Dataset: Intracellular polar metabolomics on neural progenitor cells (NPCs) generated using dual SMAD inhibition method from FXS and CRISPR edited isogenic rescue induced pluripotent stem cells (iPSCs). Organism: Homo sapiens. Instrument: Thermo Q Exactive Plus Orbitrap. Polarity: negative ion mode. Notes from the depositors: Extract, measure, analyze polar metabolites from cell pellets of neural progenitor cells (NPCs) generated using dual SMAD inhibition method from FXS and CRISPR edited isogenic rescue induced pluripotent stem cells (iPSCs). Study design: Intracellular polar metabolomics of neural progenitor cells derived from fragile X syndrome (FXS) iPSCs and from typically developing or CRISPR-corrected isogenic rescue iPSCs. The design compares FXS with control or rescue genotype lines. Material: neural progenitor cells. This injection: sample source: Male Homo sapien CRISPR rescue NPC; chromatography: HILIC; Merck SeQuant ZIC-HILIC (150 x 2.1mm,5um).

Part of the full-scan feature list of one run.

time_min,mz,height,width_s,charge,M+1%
1.69,134.046,7.0e6,12,-,-
1.69,125.023,1.0e6,17,-,-
1.77,773.535,2.9e6,10,1,46
1.77,131.034,9.7e5,19,-,-
1.81,786.531,1.3e6,9,1,42
1.81,885.552,9.4e5,10,1,45
1.82,265.148,1.3e7,7,1,13
1.82,485.283,1.0e6,7,1,33
1.86,283.264,1.6e7,10,1,20
1.87,281.249,2.5e6,13,1,21
1.91,255.233,2.9e7,11,1,17
1.93,374.245,1.7e6,7,1,22
1.93,792.541,1.6e6,17,1,43
1.93,818.557,1.5e6,16,1,50
1.94,227.201,3.6e6,10,1,14
1.96,820.573,2.0e6,21,1,49
1.96,846.588,1.2e6,19,-,-
1.98,199.170,1.4e6,11,1,14
2.03,106.040,1.5e7,7,-,-
2.03,132.056,3.3e6,43,-,-
2.03,131.035,1.2e6,13,-,-
2.03,133.051,9.5e5,27,-,-
2.05,171.138,9.1e5,11,1,11
2.08,134.046,6.9e6,17,-,-
2.08,157.122,2.8e6,6,-,-
2.13,478.295,1.1e6,10,1,24
2.15,221.082,5.0e6,8,1,13
2.20,143.107,2.6e6,10,1,8
2.29,131.035,1.5e6,13,-,-
2.29,118.040,1.5e6,90,-,-
2.31,129.091,3.3e6,10,1,7
2.34,106.040,1.6e7,49,-,-
2.41,129.055,4.6e6,7,1,6
2.43,83.024,4.7e6,6,-,-
2.43,115.075,2.7e6,7,-,-
2.43,82.028,1.9e6,6,-,-
2.48,132.056,4.0e6,7,-,-
2.48,222.897,1.5e6,14,1,6
2.48,131.035,1.5e6,9,1,7
2.48,118.040,1.3e6,7,-,-
2.48,133.051,1.2e6,50,-,-
2.50,116.906,6.9e7,14,1,1
2.50,120.900,2.3e7,14,1,1
2.50,160.896,2.1e7,14,1,2
2.50,164.890,7.3e6,14,-,-
2.53,125.023,1.3e6,44,-,-
2.55,135.044,3.2e6,24,1,11
2.60,134.046,8.1e6,49,-,-
2.60,89.023,1.6e6,9,-,-
2.62,83.024,2.5e6,10,-,-
2.62,131.034,1.1e6,6,-,-
2.72,131.035,1.1e6,7,-,-
2.72,91.021,1.0e6,11,-,-
2.74,83.024,3.3e6,26,1,3
2.74,109.039,2.6e6,36,-,-
2.74,91.029,1.7e6,42,1,6
2.74,82.028,1.3e6,33,-,-
2.74,125.023,1.2e6,33,-,-
2.74,134.035,1.1e6,39,-,-
2.77,132.056,3.6e6,36,-,-
2.77,118.040,1.2e6,32,-,-
2.79,131.035,1.1e6,7,-,-
2.86,94.979,8.4e6,12,-,-
2.86,89.023,1.5e6,33,-,-
2.86,131.035,8.7e5,6,-,-
2.91,98.948,1.5e6,9,-,-
2.93,101.060,1.6e6,32,1,6
2.93,131.035,1.1e6,6,-,-
3.03,190.054,3.5e6,30,1,11
3.03,131.035,9.2e5,6,-,-
3.05,121.028,1.3e6,9,-,-
3.10,82.945,4.1e6,4,-,-
3.13,84.942,5.0e6,6,-,-
3.13,130.929,2.3e6,4,-,-
3.13,121.028,1.4e6,14,1,7
3.15,353.049,3.4e6,14,1,20
3.22,126.935,4.1e7,13,1,2
3.22,82.945,1.7e7,11,1,1
3.22,130.929,5.0e6,7,1,3
3.22,132.056,2.5e6,11,-,-
3.22,86.939,1.9e6,13,-,-
3.25,131.035,1.2e6,7,-,-
3.27,128.034,1.0e6,155,-,-
3.29,94.979,9.3e6,27,-,-
3.29,83.024,2.6e6,14,-,-
3.29,89.023,1.6e6,70,-,-
3.29,125.023,1.1e6,13,-,-
3.32,172.957,3.8e6,55,-,-
3.34,82.945,8.8e6,7,-,-
3.34,118.040,1.2e6,47,-,-
3.34,131.035,1.0e6,10,-,-
3.34,133.051,9.0e5,33,-,-
3.37,176.038,9.0e5,22,-,-
3.46,109.039,2.5e6,16,-,-
3.46,131.034,8.7e5,19,-,-
3.51,94.979,9.6e6,13,-,-
3.51,154.946,1.9e6,72,-,-
3.56,172.957,4.4e6,53,-,-
3.60,232.924,9.3e5,95,-,-
3.60,203.001,9.3e5,13,-,-
3.68,94.979,9.4e6,6,-,-
3.70,106.040,1.1e7,11,-,-
3.70,131.035,1.3e6,7,1,6
3.70,133.051,8.8e5,6,-,-
3.72,168.066,3.0e6,14,1,9
3.77,154.946,1.8e6,16,-,-
3.77,311.169,9.3e5,156,-,-
3.77,325.185,8.7e5,156,1,24
3.80,131.035,9.5e5,9,-,-
3.82,94.979,9.3e6,11,-,-
3.96,106.040,1.1e7,9,-,-
3.96,109.039,2.7e6,23,-,-
3.96,131.035,9.2e5,6,-,-
3.99,192.033,1.4e6,22,1,8
4.01,94.979,9.7e6,13,-,-
4.01,162.022,1.2e6,20,-,-
4.11,106.040,1.5e7,13,-,-
4.11,132.056,3.6e6,33,-,-
4.11,109.039,3.1e6,10,-,-
4.11,91.029,2.0e6,33,1,5
4.11,121.051,1.5e6,33,1,6
4.11,120.056,1.4e6,33,-,-
4.11,131.035,1.4e6,6,-,-
4.11,133.051,1.0e6,33,-,-
4.11,90.008,8.8e5,97,-,-
4.16,154.946,1.8e6,17,-,-
4.25,87.007,2.3e6,19,1,4
4.25,131.035,1.3e6,10,-,-
4.27,132.011,2.5e6,13,-,-
4.27,92.974,1.4e6,16,-,-
4.32,110.975,4.3e6,13,-,-
4.37,132.056,2.7e6,7,-,-
4.37,125.023,1.1e6,66,-,-
4.37,131.035,1.1e6,7,-,-
4.47,218.103,7.5e7,26,1,10
4.47,107.035,9.5e6,11,-,-
4.47,132.056,4.3e6,6,-,-
4.47,145.051,3.7e6,11,1,7
4.47,83.024,3.7e6,11,1,5
4.47,109.039,3.7e6,11,1,6
4.47,131.035,1.9e6,6,-,-
4.47,134.035,1.7e6,11,-,-
4.47,171.067,1.7e6,13,1,9
4.47,148.051,1.7e6,11,1,8
4.47,130.040,1.6e6,13,1,5
4.47,92.024,1.6e6,11,-,-
4.47,120.056,1.5e6,7,-,-
4.47,133.051,1.4e6,11,-,-
4.47,82.028,1.3e6,11,-,-
4.47,122.035,1.3e6,11,-,-
4.47,105.045,1.3e6,11,-,-
4.47,163.062,1.3e6,11,1,6
4.47,146.081,1.3e6,13,1,7
4.47,159.067,1.2e6,11,-,-
4.47,186.078,1.2e6,11,-,-
4.47,123.055,1.1e6,11,-,-
4.47,82.040,1.1e6,10,-,-
4.47,81.044,9.4e5,11,-,-
4.47,124.050,9.4e5,11,-,-
4.47,147.067,9.3e5,11,-,-
4.47,75.007,9.0e5,46,-,-
4.47,99.019,8.6e5,10,-,-
4.49,94.979,1.0e7,19,-,-
4.49,437.214,5.6e6,19,1,20
4.51,89.023,1.6e6,11,-,-
4.54,130.050,9.1e5,6,-,-
4.58,88.039,2.1e6,31,-,-
4.58,82.953,1.8e6,13,-,-
4.58,125.023,1.1e6,13,-,-
4.68,130.050,2.2e6,9,1,5
4.68,392.069,1.1e6,34,1,17
4.70,94.979,1.1e7,11,-,-
4.70,131.035,9.1e5,9,-,-
4.75,132.056,3.4e6,17,-,-
4.77,172.957,3.0e6,14,-,-
4.77,118.040,1.7e6,7,1,6
4.77,131.035,1.7e6,4,1,6
4.77,134.035,1.2e6,34,1,8
4.77,133.051,1.0e6,37,-,-
4.77,190.071,9.2e5,21,1,8
4.85,94.979,1.3e7,6,-,-
4.85,164.071,1.0e7,14,1,9
4.92,106.040,1.1e7,7,-,-
4.92,89.023,3.1e6,13,-,-
4.92,132.056,3.0e6,11,-,-
4.92,131.035,1.3e6,9,-,-
4.92,148.051,9.5e5,6,-,-
5.01,172.957,5.9e6,14,-,-
5.01,154.946,2.4e6,27,-,-
5.04,109.039,2.3e6,16,-,-
5.04,125.023,1.2e6,36,1,9
5.06,94.979,1.5e7,6,-,-
5.06,160.061,5.6e6,17,1,6
5.06,132.056,3.1e6,6,-,-
5.06,131.035,1.5e6,9,-,-
5.06,118.040,1.3e6,14,-,-
5.06,232.924,1.2e6,25,-,-
5.06,116.034,9.9e5,17,-,-
5.11,248.973,9.9e5,194,-,-
5.13,89.023,1.3e8,6,-,-
5.16,172.957,5.6e6,9,-,-
5.16,76.969,4.5e6,119,-,-
5.16,148.051,1.2e6,27,-,-
5.16,136.050,1.1e6,21,-,-
5.16,221.012,8.8e5,11,1,7
5.18,89.023,1.7e8,7,1,3
5.18,187.041,4.5e6,13,1,6
5.18,132.056,2.8e6,7,-,-
5.18,131.035,1.3e6,6,-,-
5.18,146.045,1.2e6,13,-,-
5.18,87.007,1.1e6,17,-,-
5.18,186.045,1.1e6,13,-,-
5.23,75.007,9.3e5,16,-,-
5.25,91.027,1.1e6,19,-,-
5.27,89.023,1.5e8,7,-,-
5.27,109.039,1.9e6,16,-,-
5.32,130.086,1.1e7,17,1,7
5.37,128.034,1.5e6,17,-,-
5.40,411.057,1.3e6,7,1,17
5.44,217.083,2.1e6,10,1,9
5.46,90.026,1.5e6,6,-,-
5.49,94.979,1.7e7,6,-,-
5.49,455.182,2.4e6,18,-,-
5.53,129.037,1.1e6,7,-,-
5.56,94.979,1.8e7,4,-,-
5.56,237.081,3.0e6,18,-,-
5.56,497.173,1.8e6,38,1,21
5.56,235.076,9.4e5,7,-,-
5.58,122.975,2.1e6,18,-,-
5.61,128.034,3.0e7,20,-,-
5.61,106.040,7.7e6,7,-,-
5.61,237.091,5.1e8,17,1,8
5.61,475.191,5.2e7,14,1,19
5.63,107.035,4.6e6,4,-,-
5.63,238.089,2.9e6,18,-,-
5.63,145.051,2.4e6,6,1,9
5.63,131.035,1.1e6,7,-,-
5.65,129.038,1.9e6,10,-,-
5.70,94.979,2.0e7,11,-,-
5.70,79.955,2.5e6,15,-,-
5.72,259.073,1.1e6,27,-,-
5.77,107.035,5.9e6,4,1,5
5.77,132.056,2.8e6,6,1,8
5.77,118.040,1.5e6,4,-,-
5.77,148.043,1.1e6,8,-,-
5.79,106.040,1.2e7,6,1,5
5.79,107.035,7.0e6,4,1,4
5.79,145.051,2.8e6,6,1,8
5.79,83.024,2.8e6,6,-,-
5.79,91.029,1.7e6,4,-,-
5.79,131.034,1.6e6,13,-,-
5.79,157.051,1.3e6,6,-,-
5.79,171.067,1.2e6,6,-,-
5.79,92.024,1.2e6,6,-,-
5.79,121.051,1.2e6,23,-,-
5.79,130.040,1.1e6,23,-,-
5.79,120.056,1.1e6,6,-,-
5.79,134.035,1.1e6,6,-,-
5.79,148.051,1.1e6,6,-,-
5.79,105.045,1.0e6,6,-,-
5.79,203.082,9.3e5,16,-,-
5.84,161.045,4.0e6,217,-,-
5.84,429.119,1.7e6,11,1,18
5.86,76.969,5.9e6,18,-,-
5.94,411.057,2.5e6,14,1,15
5.96,131.034,1.2e6,34,1,7
5.96,118.040,1.2e6,23,-,-
5.98,116.034,2.8e6,17,1,6
5.98,98.023,1.2e6,20,-,-
5.98,489.034,9.7e5,11,1,24
5.98,124.990,8.9e5,14,-,-
6.01,146.045,2.8e7,17,1,5
6.01,74.023,1.5e6,19,-,-
6.03,94.979,2.1e7,6,-,-
6.13,94.979,2.2e7,10,-,-
6.13,89.023,7.5e6,19,-,-
6.13,95.979,1.2e6,56,-,-
6.20,91.029,8.9e5,7,-,-
6.27,122.975,2.5e6,77,1,2
6.34,129.018,2.1e6,60,-,-
6.37,191.019,1.2e6,30,-,-
6.37,91.029,9.5e5,7,-,-
6.46,132.056,2.5e6,37,-,-
6.46,91.029,1.1e6,7,-,-
6.48,116.070,1.0e7,14,1,6
6.48,89.023,6.0e6,4,-,-
6.48,76.969,6.0e6,7,-,-
6.51,94.979,2.3e7,13,-,-
6.58,89.023,5.5e6,7,-,-
6.68,94.979,2.3e7,4,-,-
6.72,114.055,2.6e7,13,1,6
6.75,76.969,6.8e6,7,-,-
6.75,237.124,8.7e5,83,1,15
6.78,354.032,1.9e6,13,1,13
6.79,94.979,2.6e7,14,-,-
6.79,180.066,1.1e7,14,1,9
6.79,151.060,9.9e5,13,-,-
6.84,132.056,2.0e6,27,-,-
6.89,170.996,2.9e6,17,1,3
6.91,232.924,2.1e6,56,-,-
6.91,173.957,1.2e6,64,-,-
6.94,172.957,1.1e7,66,-,-
6.94,76.969,6.4e6,4,-,-
6.94,154.946,4.5e6,66,-,-
7.01,94.979,2.5e7,14,-,-
7.01,76.969,6.4e6,31,-,-
7.01,95.979,1.4e6,37,-,-
7.03,192.087,1.8e6,33,-,-
7.10,111.019,2.3e6,11,-,-
7.13,134.046,7.6e6,263,-,-
7.13,71.012,9.8e5,20,-,-
7.15,89.023,5.5e6,24,-,-
7.15,113.023,1.9e6,24,1,8
7.15,125.023,1.6e6,100,-,-
7.15,101.023,1.3e6,73,1,5
7.15,367.105,1.1e6,9,1,14
7.17,75.007,1.1e6,130,-,-
7.20,111.019,2.7e6,11,1,5
7.22,135.029,2.1e7,29,1,5
7.22,287.052,2.8e6,19,1,12
7.25,215.032,1.2e7,16,1,7
7.25,179.055,1.7e6,23,1,6
7.32,94.979,1.8e7,9,-,-
7.34,197.807,1.3e6,14,-,-
7.34,195.810,1.0e6,14,-,-
7.37,80.915,2.5e6,10,-,-
7.37,173.008,1.6e6,17,1,8
7.37,99.007,1.4e6,20,-,-
7.37,226.996,8.2e6,15,1,7
7.39,78.917,2.4e6,11,-,-
7.39,378.098,2.3e6,7,1,15
7.39,293.027,1.6e6,8,1,10
7.39,133.013,1.4e6,90,1,4
7.39,305.045,9.1e5,11,1,11
7.44,94.979,1.6e7,16,-,-
7.44,245.043,4.7e6,10,1,7
7.44,165.039,3.2e6,20,1,7
7.44,92.927,1.3e6,9,-,-
7.44,192.087,9.4e5,33,-,-
7.46,132.056,1.9e6,10,1,10
7.48,181.071,1.0e7,14,1,7
7.48,98.966,9.0e5,10,-,-
7.49,285.046,5.3e6,11,1,5
7.49,284.049,1.3e6,11,-,-
7.51,217.048,4.2e7,14,1,7
7.51,406.902,1.3e6,16,1,20
7.58,92.927,2.4e6,9,-,-
7.60,130.888,3.0e6,20,1,11
7.60,128.891,2.6e6,11,-,-
7.60,119.034,1.0e6,10,-,-
7.60,258.921,9.8e5,20,-,-
7.60,217.082,9.1e5,13,-,-
7.60,115.002,8.9e5,10,-,-
7.65,129.031,1.2e6,9,-,-
7.65,125.023,1.1e6,9,-,-
7.65,128.932,8.9e5,16,-,-
7.66,290.088,1.7e6,13,1,14
7.68,94.924,1.7e6,19,-,-
7.70,115.002,1.4e6,6,-,-
7.70,292.892,1.1e6,16,-,-
7.72,176.056,4.4e6,11,1,8
7.72,197.022,1.0e6,17,1,9
7.75,302.066,2.5e6,19,1,11
7.75,158.045,2.3e6,11,1,6
7.75,134.048,2.0e6,13,-,-
7.75,133.013,1.9e6,14,1,5
7.75,126.935,1.7e6,16,-,-
7.75,370.869,9.0e5,16,1,24
7.75,310.902,1.4e6,17,-,-
7.75,377.086,1.2e6,12,-,-
7.75,364.889,1.2e6,18,-,-
7.75,233.924,1.2e6,19,1,11
7.77,208.934,1.2e7,7,-,-
7.77,232.924,8.3e6,19,-,-
7.77,378.098,7.8e6,7,1,14
7.77,286.912,7.0e6,19,-,-
7.77,210.931,4.9e6,9,-,-
7.77,96.968,4.7e6,26,-,-
7.77,288.909,2.9e6,20,-,-
7.77,172.957,2.6e6,24,-,-
7.77,133.049,2.2e6,24,1,7
7.77,119.034,2.0e6,10,1,7
7.77,275.054,1.7e6,20,1,9
7.77,128.932,1.2e6,16,-,-
7.77,209.934,1.1e6,9,-,-
7.77,319.006,1.1e6,9,1,16
7.77,154.946,9.9e5,24,-,-
7.77,287.912,9.8e5,20,1,16
7.77,268.902,8.7e5,13,-,-
7.79,215.032,9.7e7,10,1,7
7.79,117.018,1.4e7,21,1,6
7.79,308.099,1.1e7,7,1,13
7.79,129.031,1.6e6,20,1,18
7.79,73.028,1.5e6,33,-,-
7.79,105.018,9.6e5,24,-,-
7.82,89.023,9.5e6,34,-,-
7.82,107.035,2.6e6,11,-,-
7.82,75.007,1.5e6,24,-,-
7.82,145.051,9.6e5,11,-,-
7.82,71.012,9.5e5,9,-,-
